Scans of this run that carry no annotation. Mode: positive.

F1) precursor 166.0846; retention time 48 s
m/z	intensity
131.0434	6
125.9819	5
121.0798	12
121.0639	7
120.0790	100
119.0590	7
118.0585	4
108.0498	6
107.0803	6
103.0537	55
102.0411	6
98.0113	5
91.0510	5

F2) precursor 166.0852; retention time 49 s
m/z	intensity
150.1193	5
131.0479	7
121.0814	31
120.0788	100
103.0508	15

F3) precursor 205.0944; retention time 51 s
m/z	intensity
203.0327	26
189.0749	24
188.0689	100
159.0903	22
157.9729	15
146.0589	89
144.0792	20
143.9291	14
143.0695	36
142.0669	16
132.0766	15
130.0637	28
128.0485	18
118.0616	50
117.0605	18
115.0532	43
105.0729	15
91.0524	27

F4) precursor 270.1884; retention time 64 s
m/z	intensity
270.1902	100
268.2664	9
256.1514	12
254.1309	20
253.1643	18
242.1912	11
232.0942	11
229.0019	12
228.1720	11
219.1245	11
212.8665	11
211.1430	34
208.9125	10
183.1435	9
180.1415	9
157.1272	11
139.1425	11
129.0497	9

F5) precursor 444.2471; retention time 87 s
m/z	intensity
442.1654	14
409.1721	16
398.6757	14
397.8104	13
379.1910	12
366.0462	12
359.0329	25
328.1433	13
327.1893	13
304.6880	12
260.1618	14
245.1277	25
244.1272	100
231.0531	13
229.1223	12
221.1458	13
211.0481	12
147.0712	16

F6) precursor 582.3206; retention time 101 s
m/z	intensity
582.3244	100
564.3098	26
543.2012	16
519.5685	18
497.2594	16
449.5102	17
405.1709	14
368.1866	14
343.2283	15
281.9420	14
240.1243	15
216.1376	14
215.1358	25
183.0305	17
175.0947	14
129.1017	14
129.0640	14
101.0710	14

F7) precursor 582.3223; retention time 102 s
m/z	intensity
582.3169	100
486.6942	16
465.2478	17
454.2199	26
447.1729	13
439.2635	16
439.2260	14
411.9688	14
411.2587	14
401.1774	14
368.1830	24
350.1830	25
302.1348	14
283.0720	14
267.9667	14
215.1382	16
170.9769	18
129.1008	15

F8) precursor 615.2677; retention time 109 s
m/z	intensity
611.7682	53
569.6214	57
543.9152	66
485.7206	61
474.8588	61
456.2015	96
456.1378	52
388.8252	53
369.1772	58
337.1871	51
329.1501	56
286.1429	62
285.1336	51
248.1143	46
247.1104	100
243.0953	51
167.0750	54
130.1002	51

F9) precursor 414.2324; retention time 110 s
m/z	intensity
411.1377	12
386.1747	12
367.1428	10
317.2113	13
306.1026	10
303.1365	10
256.1195	10
246.1293	9
245.1292	24
244.1248	100
233.1437	10
229.1400	10
183.1489	10
171.1092	9
157.9934	10
155.0845	10
147.0742	18
133.0591	10

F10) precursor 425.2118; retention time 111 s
m/z	intensity
416.7054	11
409.1117	10
397.1759	11
374.2383	12
369.1730	12
343.1747	11
335.1772	11
330.6628	10
326.1683	22
277.1167	10
271.1307	10
245.1223	19
244.1265	100
242.1822	11
217.1065	11
212.1358	12
147.0758	21
130.0490	12

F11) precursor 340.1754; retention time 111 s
m/z	intensity
323.1441	93
308.1591	45
288.1371	44
288.1045	55
284.1236	43
266.1208	93
260.1338	78
247.0222	48
244.1217	100
238.1169	72
227.0995	68
213.0725	47
212.1126	50
177.0957	52
167.0802	42
159.0852	53
113.1065	45
96.0443	43

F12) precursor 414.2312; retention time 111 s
m/z	intensity
377.1913	11
367.6765	12
359.2175	12
319.1448	11
316.1814	15
301.0985	13
245.1279	17
244.1266	100
241.1712	11
227.0938	13
226.1096	13
217.1124	13
213.1219	12
211.1087	11
159.0928	10
147.0762	22
130.0492	13
98.0566	11

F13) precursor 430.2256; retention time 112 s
m/z	intensity
430.2290	19
428.2457	41
422.8912	18
408.1388	16
381.1726	15
368.1877	15
366.9980	14
353.2191	19
316.1425	14
303.1749	17
302.1680	63
284.1538	14
268.1262	25
260.1180	20
245.1242	22
244.1267	100
214.1160	19
129.0617	17

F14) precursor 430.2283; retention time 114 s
m/z	intensity
430.2286	41
428.6933	28
428.2474	26
415.1519	17
398.1913	15
382.0740	16
374.8041	18
354.2403	16
327.1432	16
325.2171	17
322.1577	15
302.1692	71
280.1216	17
271.1471	18
260.1207	71
244.1276	100
169.1357	17
143.0785	16

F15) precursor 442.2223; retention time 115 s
m/z	intensity
440.2347	14
416.2216	29
393.7074	11
390.1165	11
388.6701	16
383.0971	11
370.7146	11
337.1974	12
323.1703	11
314.1376	13
286.1858	10
266.1141	22
265.2032	12
244.1252	100
236.0590	10
230.1120	63
229.1252	13
182.0792	12

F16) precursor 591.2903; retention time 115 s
m/z	intensity
591.2879	100
589.6937	16
589.2885	16
589.2060	15
588.2907	24
581.3344	15
502.9078	15
458.0853	16
440.6902	16
430.2349	15
405.2069	18
402.1953	23
392.1659	22
373.1580	15
332.1459	21
304.6845	16
227.0946	16
223.1527	22

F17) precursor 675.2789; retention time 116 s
m/z	intensity
663.3291	16
577.2129	15
575.0170	16
521.9921	15
506.1690	14
481.7094	18
360.1341	15
333.1535	21
332.1416	100
314.1287	14
290.1426	14
235.0885	23
219.1480	14
218.0453	15
181.0796	22
171.0720	15
167.0776	15
128.1205	20

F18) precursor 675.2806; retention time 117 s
m/z	intensity
675.2877	16
675.2709	18
672.2513	14
670.2520	14
645.8049	15
612.7643	14
566.7390	18
482.2289	14
472.2619	17
461.6979	16
447.2065	18
382.1751	15
332.1418	100
304.0946	21
245.1327	16
217.0786	27
206.2247	14
199.0769	17

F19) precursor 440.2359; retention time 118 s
m/z	intensity
440.2338	100
438.7284	37
437.2728	18
411.7249	31
366.6666	20
350.1904	29
337.1816	19
326.1647	31
325.1868	23
280.1382	25
268.1688	40
244.1284	81
240.1709	39
230.1117	27
227.0938	33
175.1142	26
155.0806	31
127.0865	38

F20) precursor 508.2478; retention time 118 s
m/z	intensity
508.2487	100
463.2248	14
449.7632	13
444.2043	17
438.8634	13
419.2020	38
419.1636	17
392.2249	13
391.2153	20
371.1590	17
320.1048	14
308.1555	15
297.1736	15
201.0734	13
124.0361	13
113.0664	13
110.0682	34
91.0529	13

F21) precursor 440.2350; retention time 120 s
m/z	intensity
440.2343	100
416.2302	21
409.2284	23
394.9396	21
379.1561	23
378.2040	29
297.1879	24
268.1609	21
255.1455	27
244.1275	81
240.1638	25
238.1200	30
227.1066	23
215.1037	21
213.1248	24
155.0797	25
132.0996	21
127.0845	41

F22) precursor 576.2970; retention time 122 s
m/z	intensity
576.2972	100
574.2823	46
574.0206	28
573.6109	22
573.3082	51
573.2743	38
524.7494	22
428.2054	65
375.1524	24
364.1678	22
331.1539	24
314.1725	70
292.1040	23
262.1320	35
218.9449	22
217.1279	56
189.0910	23
187.1119	24

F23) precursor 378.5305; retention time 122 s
m/z	intensity
376.8362	17
375.8522	17
373.8904	18
364.7269	16
350.8867	15
315.7748	16
278.1180	14
274.1750	15
264.1331	20
263.1365	68
247.1097	14
235.1430	100
221.0954	20
191.0955	15
169.0952	15
136.0728	55
130.0956	15
116.0675	32

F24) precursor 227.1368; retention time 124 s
m/z	intensity
227.1373	100
225.1227	8
213.8803	6
211.1116	7
210.1071	5
209.1213	6
199.1427	19
182.1168	5
171.1400	5
151.0412	5
137.1129	5
136.1091	11
126.9615	5
125.0692	5
124.0295	4
122.0813	5
114.0583	5
95.0499	6

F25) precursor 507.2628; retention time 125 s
m/z	intensity
507.2612	100
504.2415	11
487.5500	12
445.8658	12
437.2069	18
419.1981	39
391.1997	13
377.1888	14
260.1233	13
244.1603	17
244.1287	13
227.1142	15
221.0955	13
215.1367	15
209.1032	11
156.0718	18
129.0983	16
110.0711	28

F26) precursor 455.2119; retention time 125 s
m/z	intensity
432.8014	14
428.0027	11
398.2190	12
387.6574	11
383.2178	11
343.1890	12
318.1010	12
296.1631	12
292.1235	16
287.1421	16
249.1304	15
245.1124	35
244.1299	12
216.1398	15
215.1372	100
212.1068	12
155.0748	15
127.0847	11

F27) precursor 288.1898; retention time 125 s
m/z	intensity
288.1891	19
286.0747	10
271.1897	10
235.1676	9
229.1463	9
217.1279	11
176.1089	21
175.1061	100
172.1156	10
171.1111	70
157.0954	15
153.9941	11
143.1157	88
132.0996	14
129.1013	58
118.0836	34
117.0707	11
116.0682	40

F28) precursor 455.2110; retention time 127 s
m/z	intensity
453.6944	9
437.1817	8
337.1244	8
317.2007	8
310.2014	11
296.1083	8
252.0900	8
245.1115	17
242.0924	8
227.1306	8
217.1182	10
215.1358	100
197.1267	11
169.1337	10
155.0796	17
129.0953	13
116.0786	9
110.0707	11

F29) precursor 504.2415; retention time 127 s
m/z	intensity
437.7350	27
430.8960	26
419.2043	38
405.2068	26
404.1746	26
391.2065	37
381.6892	29
312.2153	33
302.1659	27
245.1091	32
243.1116	33
229.1252	27
227.1107	75
209.1051	49
185.9073	26
185.0947	28
167.0879	32
110.0707	100

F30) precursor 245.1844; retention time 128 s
m/z	intensity
245.1832	100
226.9987	16
225.1203	36
203.0297	14
200.1804	27
199.1779	55
198.1274	30
197.1257	35
184.0382	14
169.0604	14
159.0877	14
149.0368	16
136.0770	14
132.0998	71
132.0721	14
129.1028	14
129.0625	24
98.0940	15

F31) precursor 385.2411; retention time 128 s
m/z	intensity
385.2424	16
363.1692	17
340.2061	12
287.1743	20
286.1719	100
283.1690	14
281.0911	13
259.0773	15
244.1633	18
229.1558	35
217.1173	16
211.1447	18
197.1270	14
183.1451	18
173.0889	15
169.1296	12
147.1084	15
110.0701	17

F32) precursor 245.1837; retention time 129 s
m/z	intensity
245.1844	100
229.0530	9
228.1515	9
226.1277	9
225.1190	37
207.1311	10
202.9901	9
199.1810	42
197.1277	58
185.1222	9
182.1517	9
181.0956	9
169.9745	8
141.0655	8
133.9692	8
132.1005	42
129.0641	13
109.1005	9

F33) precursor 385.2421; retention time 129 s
m/z	intensity
385.2402	37
359.1459	18
334.1693	15
298.1001	14
287.1853	21
286.1719	100
256.1195	15
229.1518	47
226.1542	14
215.0600	14
211.1387	31
197.1257	34
189.1074	14
185.1678	15
183.1468	16
183.0762	15
169.1320	32
141.0871	15

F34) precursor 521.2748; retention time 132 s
m/z	intensity
521.2697	46
519.2183	21
518.2824	29
518.2208	19
514.7474	28
512.7725	23
471.2467	20
354.1654	20
278.1279	18
260.1231	24
247.1191	27
246.1149	18
245.1086	33
229.1176	35
217.1156	100
155.0795	24
129.0981	32
127.0841	40

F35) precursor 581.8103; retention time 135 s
m/z	intensity
581.8141	42
580.2990	18
579.7928	24
579.6207	36
579.2888	34
578.9343	45
578.7869	28
578.2885	19
576.8784	18
508.5395	18
497.7611	18
497.2587	68
496.7554	100
399.2178	20
329.1844	22
243.1147	25
229.1553	23
155.0826	19

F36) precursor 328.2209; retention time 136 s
m/z	intensity
328.2224	9
249.1492	9
244.1671	7
238.1415	7
231.1605	7
230.1577	12
229.1520	100
215.1410	9
214.1480	7
211.1463	10
211.1029	8
197.0635	7
195.1056	7
186.1720	8
185.1299	7
130.0865	13
119.0559	7
116.0700	7

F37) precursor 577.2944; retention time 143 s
m/z	intensity
577.2955	88
575.2871	46
496.7570	56
488.7540	30
428.2119	45
414.2421	27
349.1512	32
332.1234	27
330.2001	26
292.1262	60
287.1786	25
286.1727	100
245.1266	36
240.1714	42
229.1518	65
203.0841	28
198.1230	25
136.0734	41

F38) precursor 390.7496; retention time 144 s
m/z	intensity
381.2211	9
381.1937	10
372.2268	11
341.2512	20
340.6758	9
313.2533	11
306.2185	15
245.1310	16
244.1276	100
228.1649	12
227.1011	10
226.1186	10
211.1415	19
197.1612	24
197.1289	14
149.0198	23
147.0762	21
130.0485	12

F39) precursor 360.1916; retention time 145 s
m/z	intensity
295.1508	12
278.1776	11
276.1611	14
243.1657	13
235.1370	11
230.1553	11
229.1516	100
217.1316	13
214.9345	12
214.1276	10
212.1039	11
181.0843	12
171.0626	10
155.0795	11
151.0907	11
143.1132	18
129.1024	15
104.0522	11

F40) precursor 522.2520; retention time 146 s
m/z	intensity
516.2552	10
474.2781	9
365.1562	9
363.6755	9
356.6926	9
354.1691	12
332.1472	9
304.1766	14
303.1714	14
302.1694	100
251.0710	9
244.1242	15
223.1080	10
189.0876	9
171.1069	13
144.0746	8
136.0756	13
116.0653	9

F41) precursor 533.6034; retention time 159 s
m/z	intensity
533.6014	27
529.8004	26
495.2417	39
483.9950	27
452.2382	32
419.1978	41
386.1827	48
377.1866	31
375.1603	26
371.6859	38
358.1929	37
320.1619	32
304.1339	29
266.1593	36
248.1469	44
227.1028	100
129.0994	65
116.0694	78

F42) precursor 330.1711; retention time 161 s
m/z	intensity
316.1613	30
314.2039	12
285.0899	11
269.1652	16
268.1631	25
254.0769	11
248.1268	12
245.1123	100
244.1288	14
227.1008	22
218.1327	20
217.1329	48
215.1416	12
170.1352	11
143.1186	14
141.1032	11
129.1062	11
116.0689	15

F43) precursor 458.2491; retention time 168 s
m/z	intensity
458.2492	100
448.4480	21
431.2584	25
430.2538	60
344.2017	15
342.1936	16
281.0744	18
276.1710	16
263.1444	24
251.1431	28
229.1532	62
215.1251	19
184.0031	18
178.1329	25
169.1353	23
130.0480	16
112.0820	17
110.0683	22

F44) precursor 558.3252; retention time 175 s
m/z	intensity
468.2508	6
442.2488	6
433.2027	6
361.1926	41
360.1885	100
346.1819	6
340.9622	6
326.1862	6
310.2083	6
264.1420	6
263.1373	35
229.1517	8
193.1050	6
186.1189	5
181.0956	6
180.1387	6
126.0537	6
120.0824	10

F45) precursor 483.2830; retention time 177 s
m/z	intensity
479.2243	15
442.4203	13
433.9440	14
415.7437	21
408.2552	13
407.8253	13
398.2824	14
334.0663	16
326.7072	14
316.1857	22
315.1353	14
304.1570	14
296.1214	14
230.1167	14
216.1402	21
215.1366	100
211.1412	37
183.1495	16

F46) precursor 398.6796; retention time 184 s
m/z	intensity
398.6765	100
389.6675	20
368.1495	12
349.1424	34
340.1388	14
339.0479	13
326.1391	31
317.6541	15
308.1380	12
288.1303	14
280.1415	14
249.0455	11
248.0925	11
240.0775	13
229.1523	12
228.0945	15
222.1021	18
213.1022	25

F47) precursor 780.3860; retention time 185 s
m/z	intensity
780.3830	100
777.4155	10
710.5758	8
695.2842	9
681.3158	27
653.3399	11
635.3148	13
553.2891	11
553.1379	8
552.2824	10
487.2645	9
456.2268	9
410.2364	10
410.2125	12
382.1655	9
235.1197	8
180.0373	9
136.0838	8

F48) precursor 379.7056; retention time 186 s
m/z	intensity
345.1878	25
344.1807	100
326.1666	33
321.6668	14
316.1617	15
268.1635	49
246.1318	20
245.1278	50
229.1158	29
227.1016	67
218.1362	22
217.1311	55
199.1059	23
183.1139	20
171.1108	39
169.0980	15
143.1173	30
118.0844	53

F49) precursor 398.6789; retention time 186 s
m/z	intensity
398.6753	100
391.1463	11
368.7488	14
349.1447	17
340.1302	12
326.1418	19
320.0798	11
305.1394	13
283.6912	13
283.0953	12
277.1147	12
245.1252	12
226.1215	11
225.0581	12
217.1387	20
211.0913	11
204.0891	20
184.1137	13

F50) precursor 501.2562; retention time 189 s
m/z	intensity
421.1614	7
383.2332	8
365.2172	12
349.1893	11
348.1878	10
337.2243	10
302.1512	7
252.1316	7
233.1265	11
231.1134	10
230.1113	100
229.1501	7
226.1178	11
217.1359	13
215.1400	7
213.0886	11
183.1435	7
120.0788	8

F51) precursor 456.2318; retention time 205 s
m/z	intensity
456.2296	24
453.7196	19
447.7364	17
407.1989	18
393.1827	21
362.2166	17
349.1452	17
325.6679	29
325.1700	19
292.1198	23
265.1480	19
263.1351	36
248.1299	27
243.1084	18
236.1505	34
235.1439	100
233.1375	17
136.0752	36

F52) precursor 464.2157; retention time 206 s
m/z	intensity
464.2136	100
457.2129	15
455.7639	16
455.1866	15
453.2198	15
448.2500	15
408.6666	25
407.6752	18
392.6621	17
343.1397	15
318.1066	14
310.1102	14
305.1254	15
270.0510	14
268.1131	16
199.1293	14
165.0988	15
121.0835	16

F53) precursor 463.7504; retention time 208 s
m/z	intensity
461.6763	37
425.1681	33
414.2000	33
408.1725	74
407.7851	35
407.6727	100
400.8426	35
399.2157	35
397.1480	36
390.7333	43
363.6792	33
361.1122	35
333.1374	37
311.1512	33
260.0750	33
259.0945	35
233.1132	34
137.0762	37

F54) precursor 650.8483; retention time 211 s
m/z	intensity
649.2917	15
609.3278	15
594.3275	37
588.6169	10
464.2558	19
463.2507	14
440.2471	17
301.1906	14
300.1889	29
269.1627	10
252.1341	17
240.1695	11
230.1122	100
211.1404	12
201.1194	21
173.1225	12
155.0792	15
110.0686	13

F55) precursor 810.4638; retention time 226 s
m/z	intensity
801.5616	9
786.4415	12
773.8094	9
735.4152	9
695.9240	9
678.8937	10
607.3653	9
551.8802	9
539.3326	8
361.1935	34
360.1902	100
308.1938	9
298.1858	9
265.1415	8
264.1450	12
227.0915	8
216.1404	9
197.1304	9

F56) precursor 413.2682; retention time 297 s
m/z	intensity
392.2562	69
389.9120	80
388.2290	68
381.1917	80
374.2034	71
364.9774	100
353.1329	73
352.0984	69
331.2306	66
310.9477	88
310.9232	73
301.7993	68
293.1994	71
287.0745	76
274.8932	68
266.1788	86
255.9316	71
213.0433	90

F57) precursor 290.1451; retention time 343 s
m/z	intensity
288.1971	100
288.1538	56
280.1314	82
273.1812	65
269.9757	56
266.0620	82
265.8804	79
263.0503	59
254.9716	70
253.9278	55
251.1307	67
247.8667	73
234.0859	58
233.0903	92
226.8907	85
219.8808	76
210.9381	74
182.9604	80

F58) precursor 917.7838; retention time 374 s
m/z	intensity
880.9642	64
855.8162	100
832.8877	58
818.7650	69
799.7212	59
798.7203	56
790.0374	59
765.9564	61
688.3890	70
665.1790	61
650.4424	69
635.9611	73
585.3641	77
554.0361	70
548.3721	75
541.1769	59
521.9281	81
270.1718	84

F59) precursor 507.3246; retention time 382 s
m/z	intensity
507.3268	100
505.4395	11
479.9384	12
465.7877	11
449.2863	13
448.9955	11
445.1686	12
442.0060	18
421.2116	11
381.1878	15
369.2300	12
367.4322	15
348.7958	12
343.9616	16
319.2156	11
293.8672	14
166.0917	11
144.0482	14

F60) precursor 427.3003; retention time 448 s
m/z	intensity
425.2853	100

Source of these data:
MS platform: maXis
Sample: blank or medium control
Study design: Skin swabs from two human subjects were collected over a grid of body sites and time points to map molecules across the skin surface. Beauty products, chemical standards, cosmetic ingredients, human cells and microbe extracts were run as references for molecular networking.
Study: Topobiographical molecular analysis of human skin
